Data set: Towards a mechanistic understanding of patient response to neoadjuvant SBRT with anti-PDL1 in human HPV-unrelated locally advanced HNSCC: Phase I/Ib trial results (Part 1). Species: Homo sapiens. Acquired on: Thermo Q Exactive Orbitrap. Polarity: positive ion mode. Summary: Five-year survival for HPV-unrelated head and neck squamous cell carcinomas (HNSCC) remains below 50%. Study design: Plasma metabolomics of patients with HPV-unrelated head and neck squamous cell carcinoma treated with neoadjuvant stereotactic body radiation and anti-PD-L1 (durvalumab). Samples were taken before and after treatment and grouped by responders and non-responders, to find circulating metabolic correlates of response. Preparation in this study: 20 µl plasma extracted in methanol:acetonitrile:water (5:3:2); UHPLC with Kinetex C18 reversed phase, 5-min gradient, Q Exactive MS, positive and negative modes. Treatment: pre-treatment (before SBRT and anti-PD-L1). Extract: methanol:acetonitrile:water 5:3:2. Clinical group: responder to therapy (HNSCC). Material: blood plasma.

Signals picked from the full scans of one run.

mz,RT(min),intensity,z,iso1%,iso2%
107.071,4.70,2.7e4,-,-,-
150.055,4.70,2.6e4,-,-,-
118.065,4.70,2.5e4,-,-,-
83.537,4.71,3.2e4,-,-,-
353.010,4.71,3.1e4,-,-,-
116.043,4.71,2.9e4,-,-,-
331.283,4.71,2.9e4,-,-,-
98.014,4.71,2.7e4,-,-,-
129.074,4.71,3.9e4,-,-,-
94.066,4.71,3.2e4,-,-,-
137.071,4.71,3.2e4,-,-,-
188.092,4.71,2.8e4,-,-,-
185.081,4.71,2.8e4,-,-,-
75.101,4.71,2.6e4,-,-,-
76.077,4.71,2.4e4,-,-,-
88.113,4.71,2.4e4,-,-,-
187.133,4.71,2.4e4,-,-,-
332.206,4.72,3.2e4,-,-,-
352.015,4.72,3.0e4,-,-,-
75.045,4.72,2.9e4,-,-,-
120.066,4.72,2.9e4,-,-,-
146.045,4.72,2.9e4,-,-,-
89.072,4.72,2.8e4,-,-,-
168.123,4.72,2.7e4,-,-,-
207.033,4.72,2.7e4,-,-,-
174.076,4.72,2.6e4,-,-,-
154.123,4.72,2.6e4,-,-,-
141.102,4.72,2.5e4,-,-,-
248.095,4.72,2.4e4,-,-,-
128.046,4.72,2.2e4,-,-,-
122.547,4.73,9.3e4,-,-,-
140.071,4.73,9.1e4,-,-,-
97.515,4.73,2.9e4,-,-,-
200.092,4.73,2.9e4,-,-,-
212.092,4.73,2.8e4,-,-,-
292.963,4.73,2.6e4,-,-,-
169.097,4.73,2.5e4,-,-,-
150.091,4.74,3.0e4,-,-,-
368.999,4.74,2.5e4,-,-,-
165.983,4.74,2.2e4,-,-,-
